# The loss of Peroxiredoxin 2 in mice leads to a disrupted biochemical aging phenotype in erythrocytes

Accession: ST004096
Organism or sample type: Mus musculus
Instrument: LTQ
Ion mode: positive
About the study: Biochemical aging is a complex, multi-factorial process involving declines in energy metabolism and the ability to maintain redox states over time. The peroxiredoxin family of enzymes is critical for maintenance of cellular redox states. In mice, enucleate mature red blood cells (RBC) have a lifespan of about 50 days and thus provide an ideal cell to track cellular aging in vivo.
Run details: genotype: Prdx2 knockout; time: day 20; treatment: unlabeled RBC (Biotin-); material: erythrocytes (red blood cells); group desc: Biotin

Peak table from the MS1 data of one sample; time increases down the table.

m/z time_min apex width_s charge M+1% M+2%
556.8 4.85 8.7e4 2 1 57 -
656.8 4.85 8.4e4 2 - - -
648.4 4.85 8.4e4 1 - - -
643.8 4.85 6.9e4 2 - - -
774.1 4.85 6.3e4 1 - - -
550.7 4.85 6.0e4 3 - - -
553.5 4.85 4.3e4 2 - - -
776.0 4.85 4.1e4 2 - - -
782.6 4.85 3.5e4 2 - - -
566.5 4.85 3.1e4 5 - - -
413.1 4.85 2.1e4 6 - - -
320.0 4.85 1.6e4 7 - - -
108.2 4.85 1.2e4 7 - - -
814.4 4.85 8.8e4 2 - - -
678.6 4.85 8.5e4 3 - - -
651.3 4.85 6.9e4 2 - - -
526.2 4.85 6.7e4 2 - - -
816.4 4.85 6.6e4 2 - - -
563.5 4.85 5.4e4 2 - - -
786.9 4.85 4.8e4 3 - - -
578.2 4.85 4.5e4 2 - - -
565.7 4.85 4.3e4 3 - - -
981.4 4.85 4.2e4 1 - - -
809.6 4.85 2.9e4 2 - - -
141.2 4.85 1.7e4 15 - - -
128.2 4.85 1.6e4 12 - - -
154.3 4.85 1.6e4 5 - - -
818.5 4.85 1.1e4 2 - - -
686.1 4.86 8.5e4 1 - - -
588.4 4.86 7.8e4 2 - - -
671.5 4.86 7.5e4 2 - - -
796.6 4.86 5.6e4 3 - - -
571.6 4.86 5.1e4 2 - - -
802.0 4.86 4.5e4 2 - - -
579.1 4.86 3.8e4 2 - - -
680.3 4.86 3.5e4 2 - - -
695.0 4.86 3.0e4 3 - - -
479.3 4.86 2.0e4 2 - - -
600.6 4.87 8.8e4 2 - - -
833.2 4.87 6.0e4 2 1 33 -
603.4 4.87 5.4e4 1 - - -
840.7 4.87 4.7e4 2 - - -
842.6 4.87 4.7e4 2 - - -
718.8 4.87 4.7e4 3 - - -
459.2 4.87 3.7e4 2 - - -
296.1 4.87 2.3e4 2 - - -
382.3 4.87 2.1e4 2 - - -
837.1 4.87 1.8e4 2 - - -
719.9 4.87 4.6e4 3 - - -
733.9 4.87 3.4e4 2 - - -
459.5 4.87 2.4e4 2 - - -
579.5 4.87 1.5e4 4 - - -
290.2 4.88 5.3e4 2 - - -
626.3 4.88 5.2e4 2 - - -
737.1 4.88 1.9e4 2 - - -
639.4 4.88 1.7e4 2 - - -
537.2 4.88 1.4e4 2 - - -
403.5 4.88 1.4e4 2 - - -
644.2 4.89 2.4e4 2 - - -
674.8 4.89 1.9e4 3 - - -
573.2 4.89 1.2e4 2 - - -
769.8 4.89 1.2e4 2 - - -
321.3 4.89 1.7e4 2 - - -
156.2 4.89 1.5e4 5 - - -
596.2 4.89 1.2e4 3 - - -
525.5 4.89 1.2e4 3 - - -
679.7 4.90 1.5e4 5 - - -
456.1 4.90 1.3e4 14 - - -
424.4 4.90 1.3e4 7 - - -
306.1 4.90 1.3e4 4 - - -
411.4 4.91 7.7e4 4 - - -
405.1 4.91 2.5e4 2 - - -
342.4 4.91 1.8e4 3 - - -
488.2 4.91 1.8e4 2 - - -
345.0 4.91 1.6e4 2 - - -
206.1 4.91 4.0e4 14 - - -
409.2 4.91 3.7e4 4 - - -
574.3 4.91 2.6e4 2 1 46 -
222.2 4.91 2.2e4 14 - - -
255.1 4.92 6.5e4 3 - - -
249.9 4.92 5.5e4 2 - - -
284.2 4.92 4.1e4 2 - - -
526.2 4.92 3.2e4 2 1 48 -
453.4 4.92 2.8e4 5 - - -
738.9 4.92 1.9e4 4 1 53 -
638.1 4.92 1.6e4 11 - - -
467.0 4.92 1.3e4 3 - - -
371.2 4.92 1.3e4 2 - - -
467.9 4.92 1.2e4 3 - - -
667.3 4.92 1.1e4 4 - - -
510.0 4.93 3.4e4 2 - - -
261.2 4.93 3.0e4 4 - - -
334.1 4.93 1.8e4 3 - - -
814.1 4.93 1.3e4 5 - - -
474.2 4.93 1.2e4 5 - - -
628.4 4.93 1.1e4 5 - - -
498.2 4.93 7.7e4 2 1 29 -
262.0 4.93 7.3e4 2 - - -
345.4 4.93 6.2e4 2 - - -
267.2 4.93 5.1e4 3 - - -
227.1 4.93 4.8e4 6 - - -
826.2 4.93 2.5e4 2 - - -
807.6 4.93 1.9e4 3 - - -
650.0 4.93 1.3e4 5 - - -
512.2 4.93 1.2e4 2 - - -
481.1 4.93 1.2e4 5 - - -
803.9 4.93 1.1e4 4 - - -
768.2 4.93 1.1e4 3 - - -
542.2 4.94 9.0e4 2 1 36 18
304.3 4.94 8.5e4 2 - - -
547.3 4.94 7.5e4 2 1 49 16
503.4 4.94 5.4e4 3 1 44 -
332.0 4.94 4.8e4 2 - - -
220.1 4.94 3.6e4 4 - - -
408.2 4.94 2.1e4 3 - - -
266.2 4.94 1.9e4 3 - - -
647.9 4.94 1.8e4 3 - - -
381.3 4.94 1.6e4 6 - - -
687.0 4.94 1.3e4 4 - - -
626.5 4.94 1.1e4 3 - - -
356.1 4.95 6.6e4 2 1 39 -
591.4 4.95 6.4e4 2 1 35 -
399.3 4.95 5.7e4 2 - - -
586.3 4.95 4.6e4 2 1 42 -
361.3 4.95 3.3e4 2 - - -
635.4 4.95 3.0e4 5 - - -
630.2 4.95 2.3e4 2 - - -
502.1 4.95 1.1e4 3 - - -
377.2 4.95 7.8e4 2 1 31 -
518.2 4.95 4.6e4 2 1 39 -
404.1 4.95 2.9e4 4 - - -
623.9 4.95 1.5e4 4 - - -
482.1 4.95 1.4e4 5 - - -
764.1 4.95 1.1e4 4 - - -
353.2 4.96 2.3e4 6 - - -
317.2 4.96 2.0e4 7 - - -
479.3 4.96 1.1e4 5 - - -
352.2 4.97 4.2e4 3 - - -
351.2 4.97 2.6e4 3 - - -
390.2 4.97 2.5e4 3 - - -
375.4 4.97 1.9e4 6 - - -
745.9 4.97 1.9e4 2 - - -
473.0 4.97 1.7e4 4 - - -
411.0 4.97 6.6e4 8 - - -
345.1 4.97 4.4e4 2 - - -
606.3 4.97 4.0e4 8 - - -
113.3 4.97 2.0e4 13 - - -
811.3 4.98 8.1e4 3 - - -
433.3 4.98 4.6e4 2 - - -
810.5 4.98 4.6e4 3 - - -
806.0 4.98 3.0e4 2 1 65 -
607.4 4.98 2.6e4 4 - - -
828.0 4.98 2.5e4 3 - - -
706.3 4.98 2.5e4 2 - - -
805.2 4.98 2.1e4 5 - - -
490.3 4.98 1.8e4 11 - - -
362.2 4.98 1.6e4 3 - - -
429.3 4.98 1.4e4 2 - - -
833.4 4.98 1.4e4 3 - - -
495.9 4.98 1.3e4 2 - - -
621.3 4.98 1.2e4 5 - - -
494.0 4.98 1.2e4 3 - - -
763.7 4.98 1.1e4 3 - - -
576.3 4.99 4.9e4 3 1 37 -
370.3 4.99 3.7e4 2 - - -
505.4 4.99 3.1e4 3 1 42 -
608.3 4.99 1.7e4 3 - - -
142.2 4.99 1.2e4 12 - - -
627.3 4.99 1.1e4 4 - - -
390.6 5.00 3.5e4 3 - - -
523.1 5.00 2.8e4 3 - - -
522.4 5.00 1.6e4 3 - - -
521.3 5.00 1.3e4 6 - - -
311.2 5.00 6.9e4 2 - - -
353.6 5.00 2.7e4 4 - - -
676.3 5.00 2.6e4 7 - - -
191.1 5.00 2.5e4 14 - - -
500.2 5.00 2.4e4 3 1 52 -
408.4 5.00 2.0e4 3 - - -
541.7 5.00 1.6e4 2 - - -
165.0 5.01 7.8e4 37 - - -
328.1 5.01 3.9e4 4 - - -
464.9 5.01 3.7e4 2 - - -
512.1 5.01 2.4e4 4 - - -
702.2 5.01 1.7e4 4 - - -
468.0 5.01 1.6e4 4 - - -
570.0 5.01 1.2e4 7 - - -
561.4 5.02 5.5e4 2 - - -
309.2 5.02 3.5e4 3 - - -
294.2 5.02 3.3e4 12 - - -
517.3 5.02 2.7e4 3 - - -
453.1 5.02 2.1e4 3 - - -
603.1 5.02 1.9e4 2 - - -
469.4 5.02 1.5e4 8 - - -
549.9 5.02 1.4e4 5 - - -
616.4 5.02 1.4e4 3 - - -
144.2 5.02 1.4e4 17 - - -
804.7 5.02 1.3e4 2 - - -
519.1 5.02 1.2e4 4 - - -
406.5 5.02 1.2e4 5 - - -
689.0 5.02 1.2e4 6 - - -
432.1 5.02 6.7e4 2 - - -
437.2 5.02 4.4e4 2 - - -
449.3 5.02 1.7e4 6 - - -
513.2 5.02 1.6e4 4 - - -
672.5 5.02 1.4e4 5 - - -
728.6 5.02 1.3e4 6 - - -
684.3 5.03 1.2e4 3 - - -
670.2 5.03 1.1e4 8 - - -
746.4 5.03 1.1e4 2 - - -
540.2 5.03 1.1e4 4 - - -
584.8 5.03 1.1e4 6 - - -
247.3 5.04 6.5e4 2 - - -
505.7 5.04 1.9e4 4 - - -
651.5 5.04 1.5e4 3 - - -
430.3 5.04 1.3e4 3 - - -
424.2 5.04 1.3e4 6 - - -
497.3 5.04 1.2e4 4 - - -
550.5 5.04 1.2e4 6 - - -
724.7 5.04 1.1e4 5 - - -
690.3 5.05 8.3e4 3 - - -
570.5 5.05 7.6e4 2 1 43 -
691.1 5.05 6.4e4 2 1 70 -
316.3 5.05 4.7e4 3 - - -
323.3 5.05 3.9e4 18 - - -
714.8 5.05 3.6e4 3 - - -
685.3 5.05 1.5e4 3 - - -
593.6 5.05 1.4e4 4 - - -
604.5 5.05 1.2e4 4 - - -
600.3 5.05 5.0e4 2 1 48 -
835.1 5.05 3.2e4 3 - - -
644.3 5.05 3.2e4 5 - - -
804.2 5.05 1.9e4 4 - - -
532.5 5.05 1.8e4 2 - - -
117.2 5.05 1.2e4 9 - - -
429.2 5.05 1.1e4 5 - - -
686.4 5.06 7.1e4 2 - - -
605.5 5.06 5.9e4 2 - - -
556.2 5.06 5.0e4 3 1 47 -
326.4 5.06 4.9e4 2 - - -
649.4 5.06 4.3e4 2 - - -
688.3 5.06 3.0e4 2 1 63 -
408.9 5.06 2.6e4 3 - - -
718.1 5.06 2.2e4 2 - - -
590.3 5.06 2.2e4 2 - - -
657.2 5.06 2.0e4 4 - - -
562.4 5.06 1.9e4 5 - - -
472.3 5.06 1.4e4 3 - - -
599.5 5.06 1.4e4 4 - - -
660.4 5.06 1.3e4 3 - - -
904.0 5.06 1.2e4 4 - - -
509.7 5.06 1.1e4 3 - - -
411.9 5.07 7.0e4 4 - - -
263.3 5.07 6.7e4 2 - - -
214.2 5.07 6.0e4 2 - - -
410.3 5.07 4.1e4 13 - - -
662.6 5.07 3.9e4 2 - - -
680.2 5.07 1.9e4 7 - - -
658.2 5.07 1.5e4 2 1 54 -
509.2 5.07 1.4e4 2 - - -
363.2 5.07 1.4e4 11 - - -
739.6 5.07 1.1e4 2 - - -
284.3 5.07 6.5e4 2 - - -
286.1 5.07 5.4e4 5 - - -
645.5 5.07 1.5e4 2 - - -
572.6 5.07 1.2e4 4 - - -
661.4 5.07 1.1e4 5 - - -
299.2 5.08 6.2e4 3 - - -
287.1 5.08 4.5e4 4 - - -
238.2 5.08 3.7e4 3 - - -
219.2 5.08 3.2e4 5 - - -
684.8 5.08 2.7e4 3 - - -
386.3 5.08 1.8e4 2 - - -
706.1 5.08 1.4e4 2 - - -
567.4 5.08 1.1e4 3 - - -
378.2 5.09 2.8e4 7 - - -
708.6 5.09 1.9e4 6 - - -
696.6 5.09 1.3e4 4 - - -
460.1 5.09 7.3e4 3 1 49 -
516.1 5.09 3.2e4 2 - - -
717.1 5.09 3.0e4 4 - - -
488.3 5.09 2.5e4 3 - - -
838.1 5.09 2.5e4 1 - - -
502.3 5.09 1.9e4 3 - - -
139.1 5.09 1.8e4 3 - - -
773.5 5.09 1.6e4 4 - - -
494.1 5.09 1.5e4 10 - - -
550.9 5.09 1.3e4 3 - - -
865.7 5.09 1.2e4 2 - - -
584.4 5.09 1.1e4 7 - - -
854.7 5.10 8.1e4 3 1 43 -
149.2 5.10 7.0e4 2 - - -
830.7 5.10 6.5e4 3 - - -
447.2 5.10 5.0e4 2 - - -
829.6 5.10 4.8e4 5 - - -
528.2 5.10 4.5e4 2 - - -
825.4 5.10 4.0e4 3 - - -
517.3 5.10 4.0e4 2 - - -
805.0 5.10 3.7e4 2 1 47 -
515.2 5.10 2.2e4 5 - - -
132.3 5.10 2.1e4 3 - - -
543.3 5.10 2.1e4 6 - - -
499.3 5.10 1.8e4 3 - - -
752.0 5.10 1.5e4 2 - - -
842.3 5.10 1.5e4 2 - - -
522.4 5.10 1.3e4 3 - - -
814.5 5.10 6.7e4 2 - - -
450.1 5.10 4.4e4 5 1 46 -
563.5 5.10 4.0e4 4 1 53 -
558.3 5.10 3.7e4 5 1 47 -
853.7 5.10 3.4e4 2 - - -
275.2 5.10 2.3e4 8 - - -
703.4 5.10 2.0e4 3 - - -
525.0 5.10 1.7e4 3 - - -
652.8 5.10 1.6e4 3 - - -
848.3 5.10 1.1e4 2 - - -
330.1 5.11 9.1e4 3 - - -
410.5 5.11 4.8e4 3 - - -
704.4 5.11 3.3e4 5 - - -
533.4 5.11 3.0e4 4 - - -
809.9 5.11 1.8e4 3 - - -
744.6 5.11 1.5e4 2 - - -
768.5 5.11 1.3e4 3 - - -
415.4 5.12 8.5e4 3 - - -
421.2 5.12 6.5e4 2 - - -
423.3 5.12 6.0e4 2 - - -
459.1 5.12 5.2e4 2 - - -
273.2 5.12 4.6e4 7 - - -
823.9 5.12 4.3e4 3 - - -
393.2 5.12 3.7e4 3 - - -
746.4 5.12 2.4e4 2 - - -
358.6 5.12 8.3e4 2 - - -
440.2 5.12 6.3e4 4 - - -
312.3 5.12 4.7e4 3 - - -
310.1 5.12 4.6e4 3 - - -
824.4 5.12 3.9e4 4 - - -
815.4 5.12 2.3e4 6 - - -
903.6 5.12 2.2e4 2 - - -
578.2 5.12 2.1e4 4 - - -
798.5 5.12 2.0e4 5 - - -
444.3 5.12 1.8e4 3 - - -
722.3 5.12 1.8e4 4 - - -
816.8 5.12 1.4e4 3 - - -
507.4 5.12 1.4e4 2 - - -
575.1 5.12 1.2e4 5 - - -
725.6 5.12 1.2e4 4 - - -
811.0 5.13 8.8e4 4 - - -
433.3 5.13 6.8e4 2 - - -
663.5 5.13 5.9e4 3 - - -
836.2 5.13 5.1e4 3 1 58 -
414.4 5.13 4.9e4 2 - - -
858.6 5.13 4.8e4 4 - - -
810.2 5.13 4.6e4 4 - - -
311.2 5.13 3.9e4 4 - - -
453.1 5.13 3.4e4 3 - - -
235.1 5.13 2.9e4 5 - - -
470.3 5.13 2.6e4 5 - - -
807.6 5.13 2.0e4 4 - - -
640.9 5.13 1.4e4 3 - - -
776.4 5.14 8.7e4 2 - - -
684.2 5.14 6.0e4 2 - - -
679.5 5.14 4.9e4 2 1 57 -
345.2 5.14 4.7e4 3 - - -
605.4 5.14 4.5e4 2 - - -
662.0 5.14 4.3e4 3 - - -
339.2 5.14 4.2e4 2 - - -
452.3 5.14 3.9e4 1 - - -
619.5 5.14 3.7e4 2 - - -
766.3 5.14 3.5e4 11 - - -
413.3 5.14 3.5e4 7 - - -
657.7 5.14 3.4e4 5 - - -
290.1 5.14 3.2e4 11 - - -
614.3 5.14 3.0e4 4 - - -
534.1 5.14 2.9e4 3 - - -
803.2 5.14 2.6e4 4 - - -
770.4 5.14 2.4e4 3 1 59 -
592.5 5.14 2.4e4 3 - - -
705.6 5.14 2.2e4 2 - - -
714.4 5.14 2.0e4 2 - - -
496.4 5.14 2.0e4 7 - - -
613.0 5.14 1.9e4 3 - - -
802.2 5.14 1.7e4 4 - - -
748.3 5.14 8.7e4 2 - - -
827.7 5.14 8.2e4 3 - - -
272.1 5.14 7.6e4 3 - - -
306.1 5.14 6.7e4 2 - - -
369.3 5.14 6.5e4 2 - - -
258.1 5.14 6.3e4 2 - - -
271.2 5.14 5.5e4 2 - - -
805.4 5.14 5.1e4 2 - - -
408.5 5.14 5.0e4 2 - - -
305.3 5.14 4.8e4 2 - - -
257.3 5.14 4.8e4 2 - - -
678.8 5.14 4.6e4 3 - - -
103.2 5.14 4.5e4 96 - - -
455.0 5.14 4.5e4 3 - - -
663.1 5.14 4.5e4 3 1 60 -
221.2 5.14 4.1e4 3 - - -
662.6 5.14 3.9e4 4 - - -
780.4 5.14 3.9e4 4 - - -
